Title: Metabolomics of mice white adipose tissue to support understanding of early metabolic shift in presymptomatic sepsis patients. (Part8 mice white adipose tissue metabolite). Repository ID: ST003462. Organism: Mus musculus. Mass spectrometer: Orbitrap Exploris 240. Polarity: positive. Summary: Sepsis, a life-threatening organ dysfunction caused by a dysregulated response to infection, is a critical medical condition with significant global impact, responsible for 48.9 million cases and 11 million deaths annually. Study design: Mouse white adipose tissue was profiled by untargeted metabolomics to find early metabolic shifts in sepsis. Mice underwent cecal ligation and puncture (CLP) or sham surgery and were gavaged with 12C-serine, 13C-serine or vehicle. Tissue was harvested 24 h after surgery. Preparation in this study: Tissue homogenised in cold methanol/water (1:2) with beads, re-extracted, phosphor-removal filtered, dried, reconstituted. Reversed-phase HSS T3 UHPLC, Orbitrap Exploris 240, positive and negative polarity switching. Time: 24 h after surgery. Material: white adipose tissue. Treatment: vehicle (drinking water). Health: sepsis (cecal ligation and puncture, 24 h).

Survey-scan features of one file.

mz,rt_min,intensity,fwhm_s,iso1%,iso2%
767.051,6.21,7.2e5,3,-,-
548.039,6.21,6.5e5,3,-,-
764.248,6.21,6.5e5,3,-,-
639.044,6.21,6.4e5,3,-,-
639.712,6.21,6.2e5,3,-,-
766.851,6.21,6.0e5,3,-,-
655.839,6.21,5.5e5,3,-,-
533.658,6.21,5.4e5,3,91,-
546.036,6.21,5.1e5,3,-,-
767.252,6.21,4.9e5,3,-,-
766.651,6.21,4.3e5,3,-,-
547.895,6.21,4.1e5,3,-,-
523.325,6.21,4.1e5,3,-,-
637.375,6.21,3.9e5,3,-,-
545.893,6.21,3.9e5,3,-,-
958.563,6.21,3.6e5,3,-,-
636.708,6.21,3.5e5,3,-,-
764.447,6.21,3.3e5,4,-,-
800.485,6.21,3.3e5,3,-,-
260.160,6.21,3.2e5,6,-,-
958.812,6.21,2.9e5,3,-,-
548.469,6.21,2.9e5,3,-,-
171.114,6.21,2.8e5,8,-,-
590.321,6.21,2.6e5,3,-,-
693.422,6.21,2.6e5,4,-,-
767.455,6.21,2.4e5,3,-,-
764.648,6.21,2.4e5,3,-,-
599.391,6.22,1.7e6,3,38,-
373.245,6.22,1.7e6,3,-,-
265.122,6.22,1.2e6,3,-,-
569.312,6.22,1.1e6,3,73,-
685.378,6.22,9.6e5,3,-,-
540.315,6.22,9.0e5,3,58,-
275.106,6.22,8.8e5,3,-,-
300.700,6.22,8.7e5,3,-,-
293.117,6.22,8.5e5,3,-,-
402.235,6.22,8.0e5,3,-,-
462.890,6.22,8.0e5,3,64,-
693.831,6.22,7.7e5,3,62,-
243.134,6.22,7.0e5,3,-,-
562.995,6.22,6.4e5,3,-,-
548.325,6.22,6.0e5,4,-,-
548.182,6.22,5.5e5,4,-,-
593.346,6.22,5.3e5,3,115,-
424.217,6.22,4.9e5,3,-,-
395.226,6.22,4.0e5,3,-,-
641.547,6.22,3.3e5,3,65,-
391.237,6.22,3.1e5,3,-,-
472.325,6.22,2.7e5,6,-,-
731.581,6.22,2.6e5,4,-,-
444.585,6.23,9.4e5,3,63,-
345.213,6.23,7.6e5,3,-,-
549.986,6.23,7.5e5,2,101,-
666.374,6.23,7.3e5,3,53,-
506.279,6.23,5.6e5,2,-,-
616.856,6.23,5.3e5,3,73,-
317.182,6.23,5.0e5,3,-,-
135.102,6.23,4.7e5,3,-,-
380.198,6.23,4.0e5,7,56,-
641.714,6.23,3.5e5,4,-,-
367.195,6.23,3.2e5,4,-,-
465.767,6.23,3.0e5,3,-,-
415.744,6.23,2.8e5,3,-,-
416.209,6.23,2.4e5,3,-,-
474.256,6.23,2.3e5,4,-,-
73.065,6.23,2.1e5,3,-,-
375.224,6.23,2.0e5,7,-,-
647.398,6.24,1.3e6,3,96,-
304.187,6.24,1.0e6,3,-,-
312.153,6.24,9.1e5,3,-,-
866.698,6.24,6.3e5,3,-,-
866.899,6.24,5.8e5,3,-,-
147.076,6.24,5.5e5,3,-,-
867.099,6.24,4.8e5,3,-,-
331.198,6.24,4.8e5,5,-,-
201.123,6.24,4.6e5,3,-,-
421.777,6.24,4.6e5,3,43,-
461.280,6.24,4.0e5,3,-,-
867.300,6.24,3.9e5,3,-,-
346.137,6.24,3.8e5,3,-,-
771.758,6.24,3.6e5,4,-,-
772.425,6.24,3.3e5,3,-,-
729.408,6.24,3.0e5,3,69,-
726.164,6.24,2.7e5,3,-,-
456.268,6.24,2.7e5,3,-,-
587.377,6.24,2.5e5,3,-,-
719.905,6.24,2.4e5,3,88,-
171.138,6.24,2.1e5,331,-,-
250.681,6.25,1.7e6,3,-,-
290.171,6.25,1.2e6,3,-,-
314.208,6.25,1.2e6,3,-,-
324.156,6.25,9.3e5,5,-,-
529.651,6.25,8.5e5,3,75,-
444.318,6.25,7.8e5,3,-,-
877.100,6.25,6.6e5,3,-,-
876.698,6.25,6.4e5,3,-,-
725.663,6.25,6.4e5,3,-,-
876.898,6.25,6.1e5,3,-,-
332.182,6.25,6.0e5,4,-,-
722.414,6.25,5.7e5,3,76,-
